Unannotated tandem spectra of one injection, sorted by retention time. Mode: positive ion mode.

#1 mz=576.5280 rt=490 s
STRONG [>50%]	559.3731
WEAK [<15%]	109.0960

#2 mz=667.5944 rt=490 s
STRONG [>50%]	370.0916 382.3052 562.4937 650.3298
MEDIUM [15-50%]	337.2674 369.0855 370.3047 370.3416 381.3017 396.3174 408.3225 548.4811 632.5607 634.3026

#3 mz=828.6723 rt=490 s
STRONG [>50%]	495.3719
MEDIUM [15-50%]	337.2789 529.3699 531.4205 537.4448 551.5074 611.4788 768.5200 793.6158 793.6843 810.6458 811.6483
WEAK [<15%]	531.3951 768.4988

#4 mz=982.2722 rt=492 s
STRONG [>50%]	355.0726 371.1026 429.0878 445.1197
MEDIUM [15-50%]	281.0509 309.2813 341.0158 519.1376
WEAK [<15%]	207.0317 223.0692 266.9986 297.0864 310.2894 503.0996

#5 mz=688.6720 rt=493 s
STRONG [>50%]	341.3058
MEDIUM [15-50%]	313.2529 653.5555
WEAK [<15%]	271.2464 293.2145 295.2394 387.2874 653.5326 671.5417 671.5751 688.6712

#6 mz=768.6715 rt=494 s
STRONG [>50%]	495.3944 575.5018 576.5049 577.5084
MEDIUM [15-50%]	313.2651 453.3531 468.3828 494.3914 579.5276 751.6364
WEAK [<15%]	341.2972 467.3640 493.3908 733.6463

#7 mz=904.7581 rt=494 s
STRONG [>50%]	904.7537
MEDIUM [15-50%]	591.4993 631.4941 869.7197 887.7287
WEAK [<15%]	573.4881 575.5131 587.4672 589.4828 605.4709 605.5513 613.4858 615.4962 851.7089

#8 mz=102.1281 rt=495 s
STRONG [>50%]	60.0484 102.1298
MEDIUM [15-50%]	60.0849
WEAK [<15%]	58.0692 74.0990

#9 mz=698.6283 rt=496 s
STRONG [>50%]	698.6258
MEDIUM [15-50%]	88.1140
WEAK [<15%]	310.2844 495.4431 551.5060

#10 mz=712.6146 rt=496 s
STRONG [>50%]	523.4707
MEDIUM [15-50%]	102.1295 439.3459 467.3775 652.4983
WEAK [<15%]	95.0886 100.1125 295.1956 411.3142 439.3195 551.5047 579.5260 579.5498 695.6350

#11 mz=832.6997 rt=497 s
STRONG [>50%]	797.6638 832.6882
MEDIUM [15-50%]	519.4384
WEAK [<15%]	517.4216 533.3859 535.4307 543.4443 545.4556 547.4659 561.4528 573.4816 597.4906 615.4952 815.6669

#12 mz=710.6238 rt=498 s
STRONG [>50%]	710.6275
MEDIUM [15-50%]	74.0995
WEAK [<15%]	100.1127 310.1650 384.2127 451.3295 521.4570 549.5056 579.5272 693.5779

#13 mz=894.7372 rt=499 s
STRONG [>50%]	894.7385
MEDIUM [15-50%]	549.4877
WEAK [<15%]	463.3437 551.5007 561.4545 587.4647 589.4806 603.4633 615.4996 621.4727 719.5846 843.7056 859.6983 877.7072

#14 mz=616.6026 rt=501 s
STRONG [>50%]	581.5408
WEAK [<15%]	262.2524 313.2744 314.2779 315.2821 341.3026 342.3109 343.3131 580.5384

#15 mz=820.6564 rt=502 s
STRONG [>50%]	521.3843 785.6617
MEDIUM [15-50%]	479.3803 523.3987 523.4635 547.4064 601.5184 603.5284 803.6344
WEAK [<15%]	503.4098 546.4215 547.4811 549.4898 803.6693

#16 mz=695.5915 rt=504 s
STRONG [>50%]	580.5396 695.5897
WEAK [<15%]	59.0637 604.6056 632.6293

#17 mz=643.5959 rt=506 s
STRONG [>50%]	538.4934 608.5602
MEDIUM [15-50%]	369.2997 370.3038 383.3155 384.3198
WEAK [<15%]	341.2980 342.3058 343.3095 397.3299 398.3349 510.4561 537.4830 626.5758

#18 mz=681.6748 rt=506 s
STRONG [>50%]	384.3193 407.3157 408.3193 576.5054
MEDIUM [15-50%]	383.3160 575.5037
WEAK [<15%]	263.2376 264.2412 381.3013 382.3042 409.3326 410.3354

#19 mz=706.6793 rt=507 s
STRONG [>50%]	409.3324 435.3459 489.3943 519.4417 573.4888
MEDIUM [15-50%]	463.3766 491.4081 517.4265
WEAK [<15%]	263.2374 407.3163 545.4588 601.5200 689.5720

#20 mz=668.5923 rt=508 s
STRONG [>50%]	668.5860
MEDIUM [15-50%]	369.2990 493.4256 633.5721
WEAK [<15%]	339.2888 369.3330 381.3004 397.3333 409.3338 423.3452 451.3792 479.4079 521.4603 563.5053

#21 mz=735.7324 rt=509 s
STRONG [>50%]	735.7274
MEDIUM [15-50%]	88.1141 630.6165
WEAK [<15%]	262.2519 264.2659 612.6105 648.6260

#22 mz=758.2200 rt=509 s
STRONG [>50%]	758.2205
MEDIUM [15-50%]	281.0515
WEAK [<15%]	147.0662 207.0318 221.0846 266.9992 295.1010 326.9672 341.0188 355.0721 415.0352 429.0886 475.0044 503.1070

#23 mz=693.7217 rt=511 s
STRONG [>50%]	693.7189
MEDIUM [15-50%]	88.1136 606.6168 630.6158 658.5815
WEAK [<15%]	262.2522 266.2769 337.2744 339.2898 340.2912 394.3416 612.6041 648.6279 676.5901

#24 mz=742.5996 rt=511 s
STRONG [>50%]	551.5011 742.5960
MEDIUM [15-50%]	313.2739 519.4399
WEAK [<15%]	445.3305 451.3747 525.3957 569.5042

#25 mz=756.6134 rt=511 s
STRONG [>50%]	738.6426
WEAK [<15%]	435.3489 459.3490 523.4696 551.5045 671.6082 706.6159 710.6530 720.6362

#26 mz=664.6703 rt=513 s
STRONG [>50%]	664.6681
MEDIUM [15-50%]	629.5374 646.6390
WEAK [<15%]	59.0645 278.2861 279.2885 280.2923 296.2986 377.2636 549.4902 552.3275 608.3910 628.6278 647.5546

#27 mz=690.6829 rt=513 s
STRONG [>50%]	690.6890
WEAK [<15%]	59.0606 59.0671 369.3395 408.3135 434.3448 520.5005 549.4786 575.4810 575.5089 589.6038 602.5132 672.5803 673.5828

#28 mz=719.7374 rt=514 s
STRONG [>50%]	719.7364
MEDIUM [15-50%]	88.1143 632.6360
WEAK [<15%]	604.5369 614.6115 659.5378 701.6564 702.5491

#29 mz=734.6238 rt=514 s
STRONG [>50%]	734.6222
MEDIUM [15-50%]	436.3495
WEAK [<15%]	434.3406 435.3471 437.3548 438.3652 517.4217 519.4293 600.4959 600.5189 601.5136 629.5429 699.5873 717.5966

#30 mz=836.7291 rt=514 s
STRONG [>50%]	547.4727 801.6887 836.7277
MEDIUM [15-50%]	519.4417 521.4551 575.5009 819.7040
WEAK [<15%]	523.4600 545.4551 549.4865 563.4662 573.4901 601.5223 783.6775

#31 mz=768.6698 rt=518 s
STRONG [>50%]	577.5181 768.6667
WEAK [<15%]	313.2746 339.2902 467.3733 495.4076 545.4590 595.5242 733.6327

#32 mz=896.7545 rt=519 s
STRONG [>50%]	896.7509
MEDIUM [15-50%]	551.5034 589.4846
WEAK [<15%]	277.2152 467.3723 505.3775 549.4968 605.4783 623.4901 721.5887 843.7104 845.7191 861.6858 861.7161

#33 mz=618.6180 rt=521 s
STRONG [>50%]	618.6143
MEDIUM [15-50%]	250.2534 264.2695 600.6081
WEAK [<15%]	236.2303 252.2668 268.2615 282.2782

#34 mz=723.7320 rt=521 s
STRONG [>50%]	59.0632 706.5003 723.7354
MEDIUM [15-50%]	88.1143 618.6199
WEAK [<15%]	282.2850 426.3790 437.3410 454.2336 580.3502 590.5231 607.3912 636.6373 663.4631

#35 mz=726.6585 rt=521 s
STRONG [>50%]	726.6572
MEDIUM [15-50%]	88.1137
WEAK [<15%]	467.4055 495.4401 523.4772

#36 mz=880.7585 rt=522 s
STRONG [>50%]	880.7551
MEDIUM [15-50%]	551.5049 589.4830 845.7166
WEAK [<15%]	277.2142 507.3995 549.4852 563.4614 577.5166 607.4933 721.5942 827.6995 829.7128 863.7330

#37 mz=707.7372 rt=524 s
STRONG [>50%]	707.7396
MEDIUM [15-50%]	88.1137
WEAK [<15%]	69.0491 407.3158 408.3214 434.3331 522.4562 523.4794 524.4650 602.5163 602.5382 602.6151 620.6286 620.6494

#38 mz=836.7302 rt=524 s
STRONG [>50%]	545.4557 801.6946 836.7303
MEDIUM [15-50%]	519.4385 521.4540 547.4720 549.4864 573.4861 819.7018
WEAK [<15%]	575.5028 577.5161 601.5173 783.6829

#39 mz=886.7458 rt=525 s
STRONG [>50%]	851.7120 886.7437
WEAK [<15%]	571.4747 573.4869 575.5034 589.4777 595.4738 597.4906 599.5036 615.4987 833.6976 869.7203

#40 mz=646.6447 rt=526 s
STRONG [>50%]	646.6475
MEDIUM [15-50%]	628.6353
WEAK [<15%]	266.2841 280.2960 282.3120 380.3900 611.5855

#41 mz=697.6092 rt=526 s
STRONG [>50%]	697.6083
MEDIUM [15-50%]	59.0634
WEAK [<15%]	123.1169 370.3431 370.3635 398.3346 426.3732 493.4255 494.4232 580.5419 582.5198 582.5503 592.5475 637.3110

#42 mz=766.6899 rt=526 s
STRONG [>50%]	766.6822
MEDIUM [15-50%]	102.1296 577.5165
WEAK [<15%]	155.1064 467.3715 493.3848 581.5413

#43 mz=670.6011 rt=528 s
STRONG [>50%]	670.5921
MEDIUM [15-50%]	397.3312 411.3481 425.3634 453.3943 537.4856
WEAK [<15%]	370.3337 383.3135 439.3752 467.4052 481.4240 495.4417 565.5078 635.5916

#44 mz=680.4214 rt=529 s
STRONG [>50%]	495.2695 663.4568
MEDIUM [15-50%]	383.3195 575.4955 607.3822 663.4391
WEAK [<15%]	407.3068 551.3405

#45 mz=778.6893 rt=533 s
STRONG [>50%]	778.6862
MEDIUM [15-50%]	88.1142 575.5028
WEAK [<15%]	467.4113 505.3890 521.4564 547.4724 549.4869 577.5186 743.6217 761.6279

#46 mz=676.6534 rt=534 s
STRONG [>50%]	337.2749 658.6486
MEDIUM [15-50%]	264.2676 339.2879 659.5955
WEAK [<15%]	262.2543 282.2816 290.2870 292.3006 311.2574 322.3517 640.6413 641.5740

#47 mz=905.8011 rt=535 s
STRONG [>50%]	576.5064 578.5231 606.4803 614.4863 632.4971 854.7291 870.7249
MEDIUM [15-50%]	575.5029 577.5187 590.4854 605.4780 631.4919 852.7124 887.7512

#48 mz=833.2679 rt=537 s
STRONG [>50%]	355.0704 356.0687
MEDIUM [15-50%]	221.0845 281.0519 282.0508 429.0921 504.1097
WEAK [<15%]	266.9980 341.0171 342.0201 415.0367 430.0892 503.1058 578.1322

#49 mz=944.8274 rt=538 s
STRONG [>50%]	909.7537 927.7659
MEDIUM [15-50%]	603.5408 627.4915 645.5064 926.7792
WEAK [<15%]	74.0986 102.1291 289.2181 577.5219 603.5125 645.4680 881.7335 884.7645

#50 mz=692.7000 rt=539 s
STRONG [>50%]	692.7042
MEDIUM [15-50%]	577.5099
WEAK [<15%]	59.0604 59.0667 408.3152 408.3355 409.3301 491.3957 577.5292 619.5424

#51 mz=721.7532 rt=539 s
STRONG [>50%]	721.7532
MEDIUM [15-50%]	88.1142
WEAK [<15%]	606.5615 616.6464 622.6546 634.6476 686.6171 704.6371

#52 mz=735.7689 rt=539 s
STRONG [>50%]	437.3637 438.3661 462.3654 548.4771 550.4910 576.5065 602.5197
MEDIUM [15-50%]	436.3502 461.3619 464.3824 490.3951 547.4734 574.4888 718.6059

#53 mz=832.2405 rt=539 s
STRONG [>50%]	832.2371
MEDIUM [15-50%]	355.0695
WEAK [<15%]	88.1135 221.0851 267.0034 281.0527 341.0173 415.0435 503.1064 574.4866 599.5037 600.5003 600.5283 602.5192

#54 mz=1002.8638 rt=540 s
STRONG [>50%]	1002.8558
WEAK [<15%]	88.1144 102.1311 132.1387 605.5457 686.5317 869.7347 883.6632 895.7708 897.7319 920.7118 949.7682 967.7938 967.8251

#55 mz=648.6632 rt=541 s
STRONG [>50%]	648.6609
MEDIUM [15-50%]	282.3159 630.6520
WEAK [<15%]	262.2547 280.2677 300.3286 366.3704 441.2810

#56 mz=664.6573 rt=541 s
STRONG [>50%]	646.6464
MEDIUM [15-50%]	264.2682 278.2826 664.6575
WEAK [<15%]	628.6324 647.5637

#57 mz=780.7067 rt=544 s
STRONG [>50%]	780.7008
MEDIUM [15-50%]	88.1136 521.4536 549.4857
WEAK [<15%]	507.4030 763.6448

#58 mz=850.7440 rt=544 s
STRONG [>50%]	850.7430
MEDIUM [15-50%]	577.4992 815.7068
WEAK [<15%]	535.4675 537.4894 549.4831 551.4687 551.4975 559.4675 563.4971 573.4805 575.5029 591.4879 833.7057

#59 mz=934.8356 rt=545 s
STRONG [>50%]	605.5485 615.4971 617.5118 899.7651
MEDIUM [15-50%]	88.1140 577.5139 603.5310 619.5217 635.5225 775.6412 881.7503 883.7593 917.7734
WEAK [<15%]	601.5168

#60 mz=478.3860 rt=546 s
STRONG [>50%]	88.1140 478.3883

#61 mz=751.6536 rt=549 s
STRONG [>50%]	751.6548
WEAK [<15%]	59.0637 411.3362 437.3646 452.3655 493.4093 495.3392 523.4732 545.4477 549.4781 550.5002 563.4874 577.5145 578.4984

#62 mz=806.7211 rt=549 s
STRONG [>50%]	575.5027 806.7142
MEDIUM [15-50%]	88.1140 547.4714
WEAK [<15%]	533.4207 789.6520

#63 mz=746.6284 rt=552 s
STRONG [>50%]	523.4724 746.6225
MEDIUM [15-50%]	473.3639 501.3922
WEAK [<15%]	88.1144 161.1308

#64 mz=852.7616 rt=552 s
STRONG [>50%]	537.4863 561.4901 563.5018 852.7569
MEDIUM [15-50%]	535.4694 551.5017 565.5178 575.5027 579.4866
WEAK [<15%]	547.4750 549.4835 577.5126 817.7258 835.7081

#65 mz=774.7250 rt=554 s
STRONG [>50%]	756.7183 774.7299
MEDIUM [15-50%]	475.3787 477.3941 479.4069 501.3946 503.4108 519.4404 550.4882 551.4946 573.4864 575.5016 601.5214 757.6345

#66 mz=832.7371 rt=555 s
STRONG [>50%]	832.7312
MEDIUM [15-50%]	88.1143 573.4871 601.5180
WEAK [<15%]	521.4547 547.4724 575.5026 603.5345 815.6713

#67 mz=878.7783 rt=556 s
STRONG [>50%]	843.7429 878.7715
MEDIUM [15-50%]	561.4887 563.5004 577.5180 587.5023 589.5167
WEAK [<15%]	573.4891 575.5037 579.4996 591.5246 601.5176 605.4958 861.7418

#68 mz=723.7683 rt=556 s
STRONG [>50%]	688.6313
MEDIUM [15-50%]	88.1140 339.2917 424.3847 723.7728
WEAK [<15%]	340.2957 409.3385 423.3848 424.3415 451.3766 578.5121 590.5214 618.5581 636.6794

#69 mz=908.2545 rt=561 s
STRONG [>50%]	908.2545
MEDIUM [15-50%]	577.5198 872.7713
WEAK [<15%]	355.0632 430.0912 575.5078 578.5201 589.5155 590.5161 601.5181 604.5374 617.5140 634.5136 897.7422

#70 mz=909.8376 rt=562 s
STRONG [>50%]	578.5200 580.5382 590.4883 602.5241 618.5181 858.7551 874.7560
MEDIUM [15-50%]	574.4901 577.5195 579.5306 589.4838 601.5168 617.5134 856.7511

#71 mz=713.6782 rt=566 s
STRONG [>50%]	439.3784 440.3824 524.4744
MEDIUM [15-50%]	467.4078 468.4130 495.4403 496.4435 523.4714 552.5069 580.5355
WEAK [<15%]	411.3466 412.3506 551.5040 579.5325

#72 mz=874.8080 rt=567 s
STRONG [>50%]	575.5023 577.5179 601.5206 618.5175 857.7598
MEDIUM [15-50%]	573.4895 578.5242 579.5331 591.4958 592.5021 603.5375 617.5140 839.7445
WEAK [<15%]	576.5020

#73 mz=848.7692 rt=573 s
STRONG [>50%]	848.7632
MEDIUM [15-50%]	102.1296
WEAK [<15%]	74.0993 88.1144 549.4861 551.5042 563.4542 575.5059 577.5173 589.5111 591.4914 592.5023 603.5280 813.7215

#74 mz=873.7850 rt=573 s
STRONG [>50%]	617.5095
MEDIUM [15-50%]	575.4998 577.5176 591.4995
WEAK [<15%]	100.1154 561.5008 562.4875 564.5076 574.4881 576.5112 589.4797 600.4997 602.5190 856.7135

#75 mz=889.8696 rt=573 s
STRONG [>50%]	616.5004 872.7385
MEDIUM [15-50%]	116.1451 576.5047 577.5169 578.5210 590.4865 615.4941 854.7271 889.8670
WEAK [<15%]	575.5038 589.4818 591.4951 618.5182

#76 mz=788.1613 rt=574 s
STRONG [>50%]	564.4991 770.7203
MEDIUM [15-50%]	603.5402
WEAK [<15%]	184.0781 490.5010 491.4179 565.5268

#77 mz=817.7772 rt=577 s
STRONG [>50%]	519.4387 520.4412 522.4579 599.5016 600.5042 800.6815
MEDIUM [15-50%]	517.4239 518.4275 521.4537 545.4553 546.4581 572.4741 574.4894 602.5197

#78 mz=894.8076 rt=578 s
STRONG [>50%]	577.5179 579.5291 603.5335
MEDIUM [15-50%]	575.5014 578.5223 594.5165 595.5187 597.4825 599.4944 605.5483 620.5317 621.5347 859.7709 877.7474

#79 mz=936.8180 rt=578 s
STRONG [>50%]	936.8154
MEDIUM [15-50%]	605.5488
WEAK [<15%]	88.1136 601.5186 603.5351 607.5631 617.5150 619.5301 625.5200 883.7731 885.7883 901.7871 918.8034 919.7368

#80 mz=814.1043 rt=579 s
STRONG [>50%]	516.5115 554.5108 796.7653 799.6862
MEDIUM [15-50%]	88.1136 89.1182 516.5295 553.5045 796.7243
WEAK [<15%]	88.1231

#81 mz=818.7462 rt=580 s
STRONG [>50%]	519.4357 520.4439 521.4505 522.4587 523.4628 601.5099 801.6865
MEDIUM [15-50%]	518.4266 545.4504 547.4653 573.4805 575.4944 600.5051 603.5245

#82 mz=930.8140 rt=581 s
STRONG [>50%]	930.8046
MEDIUM [15-50%]	631.5300
WEAK [<15%]	591.5346 601.5182 603.5302 615.5043 617.5219 617.5616 633.5460 657.5383 848.6763 894.7479 895.7612 913.7744

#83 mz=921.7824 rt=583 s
STRONG [>50%]	602.5227 604.5370 606.5500 620.5292 621.5329 622.5416 886.7898
MEDIUM [15-50%]	599.4927 601.5139 603.5316 605.5448 619.5227 632.5663 904.7933

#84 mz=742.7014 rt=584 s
STRONG [>50%]	468.4130 469.4145 496.4421 497.4466 524.4746 525.4786
MEDIUM [15-50%]	467.4089 495.4386 523.4666 552.5065 553.5108
WEAK [<15%]	440.3839 441.3815 581.5388

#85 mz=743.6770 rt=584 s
STRONG [>50%]	743.6824
MEDIUM [15-50%]	469.4186 470.4178 497.4490 525.4755
WEAK [<15%]	442.3928 468.4149 496.4382 498.4329 498.4518 524.4730 526.4789 553.5105 554.5073

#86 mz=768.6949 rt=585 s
STRONG [>50%]	768.6953
MEDIUM [15-50%]	468.4135 469.4166 494.4282 495.4320 496.4435 522.4595 523.4631 550.4904 551.4944 579.5239
WEAK [<15%]	467.4091 493.4246 497.4477

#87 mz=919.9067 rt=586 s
STRONG [>50%]	618.5158 620.5322 902.7689
MEDIUM [15-50%]	573.4880 574.4891 598.4905 599.5020 600.5053 604.5375 605.5496 606.5529 617.5133 619.5294 622.4882

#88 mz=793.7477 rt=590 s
STRONG [>50%]	496.4429 519.4398 520.4431 548.4736 576.5049
MEDIUM [15-50%]	493.4255 494.4276 495.4401 522.4581 547.4711 550.4898 575.5017 577.5162 578.5206

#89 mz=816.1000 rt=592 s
STRONG [>50%]	516.5071
WEAK [<15%]	518.5184 518.5537 798.7491

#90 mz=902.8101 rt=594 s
STRONG [>50%]	902.8073
WEAK [<15%]	74.0983 88.1137 102.1288 577.5028 601.5009 601.5229 602.5237 603.5345 604.5403 605.5386 618.5192 629.5435 885.7074

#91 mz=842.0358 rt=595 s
STRONG [>50%]	544.5511 552.5029 824.7808 827.6855
MEDIUM [15-50%]	545.4656 553.5033
WEAK [<15%]	542.5357 547.4583

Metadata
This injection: method: positive ion mode; run type: pooled QC
Data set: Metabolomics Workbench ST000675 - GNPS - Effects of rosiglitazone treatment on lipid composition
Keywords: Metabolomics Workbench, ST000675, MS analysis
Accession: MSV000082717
